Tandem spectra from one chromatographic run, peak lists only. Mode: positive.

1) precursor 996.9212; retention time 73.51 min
- 315.344/0.06
- 371.407/0.04
- 628.628/0.14
- 648.692/0.29
- 649.748/0.27
- 663.659/0.10
- 664.703/0.11
- 697.819/0.09
- 740.978/0.06
- 936.895/0.06
- 938.992/0.05
- 961.102/0.05
- 979.022/0.37
- 979.950/1.00

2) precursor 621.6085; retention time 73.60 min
- 155.080/0.24
- 169.118/0.25
- 183.100/0.24
- 281.282/0.31
- 309.372/0.24
- 345.428/0.38
- 346.366/0.60
- 347.342/0.26
- 363.432/0.66
- 364.353/1.00
- 365.383/0.59
- 391.422/0.28
- 392.403/0.57
- 603.675/0.35

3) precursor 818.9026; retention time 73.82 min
- 156.139/0.02
- 167.190/0.01
- 184.073/0.80
- 185.077/0.05
- 365.940/0.01
- 384.698/0.01
- 399.183/0.02
- 465.217/0.02
- 519.281/0.01
- 525.587/0.01
- 534.704/0.02
- 620.213/0.02
- 674.369/0.01
- 818.904/1.00

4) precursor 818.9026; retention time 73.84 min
- 155.164/0.03
- 169.182/0.02
- 184.024/0.13
- 281.085/0.02
- 521.739/0.02
- 547.471/0.02
- 562.801/0.02
- 695.716/0.02
- 754.905/0.02
- 758.807/0.02
- 759.564/0.02
- 800.123/0.05
- 800.965/0.26
- 801.941/1.00

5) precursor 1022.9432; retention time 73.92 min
- 611.615/0.05
- 639.685/0.13
- 647.693/0.06
- 653.678/0.04
- 673.722/0.04
- 675.718/0.60
- 676.720/0.05
- 677.731/0.08
- 701.812/0.02
- 721.589/0.09
- 723.885/0.05
- 965.174/0.02
- 1004.920/0.11
- 1005.978/1.00

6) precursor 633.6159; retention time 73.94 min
- 225.239/0.12
- 261.297/0.10
- 265.235/0.14
- 293.342/0.09
- 295.300/0.14
- 321.303/0.14
- 359.397/0.29
- 373.446/0.12
- 377.368/1.00
- 391.414/0.28
- 559.607/0.09
- 573.456/0.13
- 615.626/0.73
- 616.551/0.18

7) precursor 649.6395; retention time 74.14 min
- 155.189/0.12
- 211.196/0.13
- 225.217/0.12
- 281.236/0.14
- 297.262/0.11
- 337.312/0.13
- 365.355/0.12
- 374.408/0.40
- 391.405/0.40
- 392.433/1.00
- 393.431/0.92
- 593.536/0.24
- 631.647/0.34
- 632.736/0.15

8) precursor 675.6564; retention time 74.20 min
- 149.187/0.08
- 183.058/0.10
- 197.225/0.09
- 233.288/0.07
- 253.315/0.11
- 281.353/0.08
- 307.310/1.00
- 323.376/0.09
- 391.418/0.68
- 393.481/0.51
- 601.851/0.07
- 615.685/0.12
- 657.749/0.60
- 658.659/0.25

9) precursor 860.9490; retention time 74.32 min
- 181.117/0.02
- 184.102/0.01
- 195.106/0.01
- 197.198/0.03
- 225.053/0.02
- 337.419/0.01
- 473.704/0.02
- 589.660/0.01
- 603.497/0.02
- 604.472/0.01
- 697.937/0.01
- 842.297/0.06
- 843.054/0.33
- 843.906/1.00

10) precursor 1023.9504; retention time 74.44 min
- 330.044/0.05
- 639.693/0.08
- 675.693/0.16
- 677.790/0.16
- 678.685/0.16
- 725.750/0.06
- 742.797/0.06
- 751.921/0.13
- 939.972/0.10
- 965.089/0.09
- 967.018/0.07
- 971.307/0.05
- 1007.078/0.45
- 1008.082/1.00

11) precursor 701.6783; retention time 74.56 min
- 151.135/0.06
- 179.171/0.06
- 233.263/0.08
- 247.226/0.10
- 275.264/0.09
- 289.247/0.10
- 345.374/0.10
- 363.443/0.07
- 373.450/0.56
- 391.447/1.00
- 401.484/0.45
- 419.516/0.69
- 683.812/0.19
- 684.644/0.09

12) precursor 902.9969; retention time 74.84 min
- 169.206/0.02
- 183.205/0.03
- 197.234/0.03
- 225.271/0.02
- 575.604/0.02
- 601.639/0.04
- 603.602/0.45
- 605.676/0.03
- 647.705/0.02
- 843.656/0.05
- 867.950/0.02
- 883.661/0.02
- 884.978/0.24
- 886.009/1.00

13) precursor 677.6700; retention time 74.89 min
- 413.485/0.14
- 467.537/0.15
- 475.437/0.15
- 557.525/0.13
- 601.721/0.17
- 603.470/0.25
- 617.053/0.17
- 621.348/0.20
- 631.653/0.14
- 633.903/0.17
- 641.861/0.14
- 659.609/1.00
- 660.654/0.75
- 661.454/0.98

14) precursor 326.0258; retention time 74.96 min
- 154.078/0.04
- 183.118/0.04
- 191.126/0.04
- 251.140/0.04
- 253.211/0.03
- 265.995/1.00
- 266.993/0.63
- 268.122/0.05
- 284.122/0.07
- 290.287/0.07
- 291.201/0.04
- 307.253/0.05
- 308.215/0.59
- 309.171/0.23

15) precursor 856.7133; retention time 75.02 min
- 183.934/1.00
- 379.460/0.01
- 504.426/0.01
- 568.248/0.01
- 577.732/0.02
- 592.652/0.04
- 627.805/0.01
- 712.636/0.02
- 795.378/0.02
- 796.822/0.02
- 798.751/0.01
- 826.769/0.01
- 838.171/0.03
- 838.885/0.07

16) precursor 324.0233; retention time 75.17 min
- 137.053/0.05
- 192.171/0.06
- 243.168/0.04
- 248.211/0.04
- 264.071/0.69
- 265.096/0.84
- 266.126/0.23
- 277.258/0.06
- 278.250/0.08
- 282.266/0.09
- 288.265/0.11
- 306.267/1.00
- 307.324/0.26
- 314.922/0.07

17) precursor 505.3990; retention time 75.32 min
- 307.175/0.07
- 361.131/0.05
- 365.291/0.05
- 421.445/0.05
- 445.437/0.21
- 446.318/0.04
- 447.352/0.13
- 469.432/0.10
- 475.688/0.04
- 477.653/0.05
- 487.416/1.00
- 488.457/0.37
- 496.928/0.07
- 497.530/0.08

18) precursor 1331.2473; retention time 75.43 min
- 465.530/0.15
- 537.513/0.14
- 551.370/0.16
- 613.795/0.16
- 711.825/0.15
- 815.707/0.16
- 898.178/0.17
- 926.322/0.16
- 959.098/0.15
- 1021.959/0.17
- 1246.003/0.15
- 1271.164/0.14
- 1313.597/0.18
- 1314.208/1.00

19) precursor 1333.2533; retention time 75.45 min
- 449.389/0.25
- 477.518/0.17
- 481.508/0.16
- 522.676/0.18
- 557.531/0.46
- 853.955/0.15
- 1046.463/0.18
- 1102.452/0.20
- 1177.642/0.20
- 1231.411/0.22
- 1273.266/0.46
- 1276.443/0.22
- 1314.893/0.60
- 1316.106/1.00

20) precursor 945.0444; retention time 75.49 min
- 182.948/0.03
- 195.078/0.02
- 211.198/0.02
- 223.246/0.04
- 225.185/0.05
- 782.808/0.05
- 783.831/0.02
- 886.535/0.04
- 888.932/0.03
- 908.646/0.03
- 925.852/0.03
- 927.001/0.33
- 928.059/1.00
- 935.539/0.02

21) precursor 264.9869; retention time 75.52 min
- 95.085/0.04
- 97.101/0.04
- 109.101/0.04
- 111.117/0.03
- 121.101/0.03
- 135.117/0.05
- 149.133/0.03
- 221.992/0.11
- 222.977/1.00
- 223.978/0.85
- 224.979/0.44
- 247.242/0.17
- 248.973/0.03
- 264.987/0.76

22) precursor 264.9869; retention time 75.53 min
- 95.049/0.04
- 109.108/0.05
- 111.149/0.05
- 123.103/0.04
- 135.039/0.06
- 137.082/0.04
- 139.185/0.03
- 149.143/0.08
- 151.180/0.05
- 163.167/0.04
- 165.186/0.04
- 177.185/0.06
- 209.135/0.04
- 247.204/1.00

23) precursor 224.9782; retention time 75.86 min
- 109.024/0.07
- 124.138/0.10
- 137.122/0.10
- 151.104/0.07
- 161.175/0.04
- 165.166/0.16
- 168.128/0.10
- 179.138/0.17
- 183.100/0.08
- 184.104/0.09
- 189.147/0.10
- 197.122/0.05
- 207.095/1.00
- 208.143/0.20

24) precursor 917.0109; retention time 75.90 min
- 309.196/0.27
- 571.600/0.12
- 606.238/0.13
- 617.701/0.16
- 831.491/0.12
- 832.769/0.13
- 838.671/0.10
- 843.710/0.11
- 856.990/0.34
- 857.922/0.19
- 880.115/0.10
- 882.070/0.11
- 898.792/0.49
- 899.924/1.00

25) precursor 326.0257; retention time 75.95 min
- 149.149/0.06
- 238.260/0.06
- 251.083/0.06
- 252.248/0.07
- 266.026/1.00
- 267.042/0.89
- 269.205/0.07
- 280.245/0.07
- 290.251/0.14
- 293.215/0.06
- 298.356/0.06
- 307.324/0.10
- 308.218/0.61
- 309.221/0.25

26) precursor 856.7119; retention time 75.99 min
- 183.933/1.00
- 184.775/0.01
- 446.139/0.01
- 544.345/0.01
- 599.592/0.02
- 673.704/0.02
- 715.674/0.03
- 733.553/0.02
- 769.825/0.02
- 796.794/0.03
- 797.655/0.05
- 812.613/0.01
- 838.680/0.12
- 839.811/0.02

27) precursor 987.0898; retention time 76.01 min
- 197.187/0.07
- 295.299/0.08
- 603.592/0.17
- 623.531/0.07
- 659.701/0.10
- 687.724/0.18
- 754.964/0.10
- 767.977/0.07
- 895.960/0.07
- 927.220/0.15
- 944.798/0.07
- 968.833/0.14
- 970.106/1.00
- 987.083/0.75

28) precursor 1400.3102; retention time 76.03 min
- 301.269/0.12
- 311.309/0.12
- 379.658/0.10
- 387.383/0.15
- 409.459/0.10
- 755.021/0.11
- 825.281/0.11
- 916.856/0.11
- 918.032/0.10
- 961.270/0.10
- 1259.242/0.11
- 1272.155/0.10
- 1382.305/0.13
- 1383.415/1.00

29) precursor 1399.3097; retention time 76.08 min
- 457.306/0.09
- 477.542/0.10
- 551.604/0.09
- 658.423/0.10
- 671.676/0.07
- 749.943/0.09
- 782.305/0.11
- 832.457/0.07
- 878.389/0.10
- 1028.196/0.09
- 1226.380/0.08
- 1339.305/0.09
- 1380.720/0.10
- 1382.384/1.00

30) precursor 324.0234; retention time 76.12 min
- 123.023/0.09
- 165.139/0.05
- 212.244/0.04
- 264.049/0.72
- 265.056/0.80
- 266.084/0.33
- 268.320/0.06
- 278.269/0.07
- 282.329/0.13
- 288.350/0.05
- 296.355/0.05
- 305.176/0.18
- 306.317/1.00
- 307.292/0.26

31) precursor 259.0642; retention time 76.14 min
- 121.833/0.02
- 140.908/0.02
- 156.959/0.04
- 213.124/0.03
- 217.017/0.08
- 222.077/0.02
- 234.123/0.02
- 234.140/0.03
- 236.157/0.02
- 259.065/1.00

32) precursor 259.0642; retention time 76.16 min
- 129.114/0.07
- 133.118/0.14
- 163.106/0.06
- 173.096/0.09
- 175.118/0.10
- 189.189/0.08
- 199.101/0.63
- 200.130/0.16
- 213.099/0.09
- 217.139/0.50
- 231.218/0.20
- 241.242/1.00
- 242.298/0.47
- 243.247/0.15

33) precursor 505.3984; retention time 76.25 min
- 247.227/0.07
- 321.273/0.08
- 406.102/0.07
- 429.445/0.09
- 447.375/0.17
- 452.164/0.06
- 459.445/0.14
- 461.536/0.12
- 469.549/0.17
- 476.728/0.11
- 487.562/1.00
- 488.432/0.25
- 496.736/0.43
- 497.539/0.13

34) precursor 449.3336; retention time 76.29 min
- 86.020/0.19
- 99.074/0.14
- 141.046/0.70
- 142.074/0.38
- 289.223/0.17
- 290.362/0.64
- 291.245/0.44
- 308.307/0.13
- 309.248/0.32
- 389.323/0.43
- 391.171/0.21
- 413.338/0.10
- 431.469/1.00
- 432.387/0.47

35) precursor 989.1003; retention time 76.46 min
- 195.195/0.13
- 361.232/0.09
- 577.585/0.15
- 603.762/0.26
- 605.729/0.27
- 661.824/0.22
- 687.838/0.18
- 689.865/1.00
- 826.826/0.13
- 837.768/0.09
- 852.755/0.16
- 856.992/0.14
- 970.980/0.11
- 972.369/0.19

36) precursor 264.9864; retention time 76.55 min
- 95.085/0.03
- 97.101/0.04
- 109.101/0.03
- 111.117/0.03
- 135.117/0.03
- 149.132/0.03
- 163.148/0.03
- 221.992/0.10
- 222.977/1.00
- 223.978/0.79
- 224.979/0.40
- 247.242/0.14
- 247.972/0.03
- 264.986/0.72

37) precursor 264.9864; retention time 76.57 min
- 95.086/0.03
- 97.067/0.04
- 109.095/0.06
- 123.109/0.03
- 137.064/0.04
- 149.095/0.04
- 151.019/0.05
- 163.170/0.05
- 165.125/0.04
- 191.142/0.04
- 205.123/0.03
- 219.156/0.03
- 223.254/0.04
- 247.241/1.00

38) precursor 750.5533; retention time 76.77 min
- 266.237/0.04
- 361.316/0.14
- 364.267/1.00
- 365.366/0.05
- 366.365/0.05
- 387.292/0.41
- 390.265/0.70
- 392.355/0.19
- 484.303/0.04
- 609.658/0.15
- 690.567/0.08
- 693.072/0.13
- 707.577/0.14
- 732.668/0.45

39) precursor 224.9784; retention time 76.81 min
- 125.130/0.05
- 137.159/0.06
- 151.192/0.07
- 153.105/0.05
- 165.134/0.11
- 167.151/0.05
- 168.205/0.12
- 179.112/0.19
- 183.223/0.09
- 184.074/0.07
- 189.212/0.05
- 197.175/0.05
- 207.170/1.00
- 208.166/0.13

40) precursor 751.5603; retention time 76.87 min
- 361.269/0.23
- 364.363/0.19
- 365.326/0.02
- 389.356/0.09
- 390.341/0.03
- 391.345/0.03
- 392.321/1.00
- 611.703/0.09
- 628.631/0.02
- 694.903/0.02
- 709.533/0.07
- 734.747/0.21
- 735.606/0.03
- 742.921/0.02

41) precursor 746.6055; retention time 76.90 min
- 183.963/1.00
- 447.477/0.02
- 482.334/0.03
- 605.592/0.68
- 623.616/0.03
- 649.690/0.02
- 689.262/0.02
- 703.529/0.23
- 704.528/0.14
- 710.111/0.02
- 710.977/0.03
- 728.806/0.14
- 729.644/0.08
- 730.531/0.03

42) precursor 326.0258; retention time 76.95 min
- 222.994/0.03
- 223.978/0.04
- 224.979/0.33
- 248.973/0.02
- 266.005/0.42
- 266.989/1.00

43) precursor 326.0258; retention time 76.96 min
- 181.064/0.04
- 183.098/0.03
- 228.278/0.03
- 251.085/0.06
- 252.253/0.04
- 265.954/1.00
- 266.952/0.75
- 268.155/0.11
- 270.224/0.04
- 283.096/0.03
- 284.113/0.10
- 290.355/0.03
- 308.310/0.30
- 309.220/0.18

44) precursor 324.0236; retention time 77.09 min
- 156.078/0.04
- 179.108/0.05
- 240.031/0.06
- 264.034/0.80
- 265.035/1.00
- 266.120/0.20
- 267.255/0.05
- 280.200/0.04
- 281.276/0.08
- 289.307/0.08
- 296.187/0.05
- 305.301/0.13
- 306.266/0.55
- 307.190/0.28

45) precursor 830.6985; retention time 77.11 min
- 183.948/1.00
- 184.808/0.02
- 548.609/0.02
- 566.421/0.02
- 577.033/0.02
- 647.609/0.04
- 689.635/0.07
- 702.227/0.02
- 746.636/0.02
- 770.776/0.02
- 771.789/0.05
- 772.576/0.03
- 812.764/0.06
- 813.529/0.03

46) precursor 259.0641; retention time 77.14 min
- 121.059/0.21
- 147.131/0.14
- 149.063/0.14
- 161.143/0.15
- 163.852/0.16
- 175.116/0.27
- 182.993/0.24
- 201.045/0.18
- 217.231/1.00
- 218.068/0.25
- 223.256/0.16
- 241.248/0.73
- 242.257/0.16
- 242.961/0.12

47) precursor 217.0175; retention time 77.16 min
- 110.989/0.11
- 115.063/0.04
- 129.061/0.04
- 130.056/0.06
- 155.046/0.44
- 156.997/1.00
- 157.930/0.09
- 159.063/0.04
- 161.100/0.04
- 173.069/0.57
- 175.110/0.17
- 189.134/0.03
- 199.141/0.64
- 200.226/0.04

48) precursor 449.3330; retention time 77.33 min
- 141.113/0.23
- 142.116/0.23
- 143.127/0.12
- 289.339/0.11
- 290.146/0.41
- 291.134/0.34
- 309.204/0.19
- 365.074/0.12
- 389.408/0.16
- 391.255/0.13
- 413.506/0.11
- 431.451/1.00
- 432.338/0.38
- 433.115/0.11

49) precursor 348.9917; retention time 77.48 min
- 96.931/0.09
- 195.111/0.10
- 205.113/0.10
- 247.127/0.15
- 261.228/0.11
- 267.102/0.15
- 273.144/0.09
- 289.193/0.57
- 290.933/0.33
- 305.354/0.16
- 307.022/0.14
- 314.108/0.08
- 331.216/1.00
- 332.270/0.20

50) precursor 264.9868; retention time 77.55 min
- 95.085/0.03
- 97.101/0.04
- 109.101/0.03
- 121.101/0.02
- 123.117/0.02
- 135.117/0.03
- 149.132/0.02
- 221.992/0.10
- 222.977/1.00
- 223.978/0.79
- 224.979/0.34
- 247.242/0.10
- 247.972/0.03
- 264.986/0.80

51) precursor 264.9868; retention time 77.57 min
- 108.989/0.04
- 111.077/0.05
- 123.048/0.04
- 135.077/0.04
- 137.103/0.05
- 149.109/0.04
- 151.090/0.11
- 163.172/0.04
- 165.069/0.06
- 191.228/0.05
- 207.114/0.06
- 219.225/0.06
- 247.246/1.00
- 248.087/0.04

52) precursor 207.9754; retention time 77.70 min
- 93.043/0.01
- 151.123/0.02
- 166.086/0.03
- 190.124/0.02
- 200.160/0.01
- 207.976/1.00

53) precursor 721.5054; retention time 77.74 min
- 184.012/0.93
- 184.967/0.22
- 338.406/0.49
- 566.752/0.38
- 567.639/1.00
- 632.873/0.37
- 633.729/0.30
- 661.539/0.57
- 662.295/0.18
- 663.617/0.26
- 677.818/0.18
- 679.571/0.26
- 703.661/0.42
- 704.838/0.24

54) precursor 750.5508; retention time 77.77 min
- 95.085/0.05
- 133.099/0.07
- 137.028/0.04
- 164.008/0.08
- 184.074/0.15
- 317.194/0.05
- 359.256/0.08
- 361.273/0.44
- 364.259/0.20
- 386.278/0.07
- 387.289/1.00
- 390.274/0.10
- 400.998/0.14
- 707.496/0.18

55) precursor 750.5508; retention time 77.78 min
- 361.353/0.13
- 364.223/1.00
- 365.163/0.05
- 387.315/0.39
- 390.297/0.67
- 392.274/0.24
- 609.593/0.16
- 626.596/0.05
- 627.662/0.05
- 690.638/0.07
- 691.695/0.05
- 692.834/0.09
- 707.615/0.28
- 732.486/0.35

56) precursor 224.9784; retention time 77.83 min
- 107.052/0.04
- 121.087/0.05
- 123.080/0.13
- 137.060/0.07
- 151.030/0.07
- 164.038/0.06
- 165.151/0.22
- 168.160/0.13
- 179.137/0.25
- 183.137/0.23
- 189.224/0.10
- 206.204/0.05
- 207.136/1.00
- 208.193/0.28

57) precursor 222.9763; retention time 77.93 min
- 107.099/0.11
- 121.066/0.07
- 147.037/0.06
- 149.073/0.07
- 163.023/0.38
- 165.058/0.08
- 166.093/0.07
- 167.145/0.10
- 177.108/0.22
- 181.127/0.11
- 182.018/0.29
- 187.170/0.06
- 205.085/1.00
- 206.999/0.10

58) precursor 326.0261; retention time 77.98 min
- 151.098/0.03
- 159.168/0.03
- 251.205/0.07
- 263.327/0.03
- 266.059/1.00
- 267.112/0.60
- 268.261/0.09
- 269.229/0.04
- 284.313/0.06
- 290.332/0.05
- 291.360/0.05
- 307.757/0.13
- 308.380/0.40
- 309.285/0.11

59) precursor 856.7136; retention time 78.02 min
- 183.973/1.00
- 573.477/0.02
- 599.583/0.03
- 600.700/0.04
- 673.691/0.02
- 771.848/0.01
- 794.680/0.02
- 795.433/0.02
- 796.632/0.06
- 797.647/0.07
- 798.828/0.02
- 799.667/0.02
- 838.713/0.10
- 839.789/0.02

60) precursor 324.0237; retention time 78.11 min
- 222.977/0.19
- 264.003/0.44
- 264.987/1.00
- 265.989/0.05

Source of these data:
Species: Homo sapiens
Mass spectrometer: LTQ Orbitrap Velos
Preparation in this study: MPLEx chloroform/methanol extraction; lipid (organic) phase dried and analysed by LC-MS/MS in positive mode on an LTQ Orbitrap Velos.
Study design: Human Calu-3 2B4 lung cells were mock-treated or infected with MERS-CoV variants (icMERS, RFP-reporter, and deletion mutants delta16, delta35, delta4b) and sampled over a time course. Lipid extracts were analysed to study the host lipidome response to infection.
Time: 3 hours
Material: Calu-3 2B4 cells
Method: lipidomics, positive mode
Treatment: MERS-CoV delta4b mutant infection
Data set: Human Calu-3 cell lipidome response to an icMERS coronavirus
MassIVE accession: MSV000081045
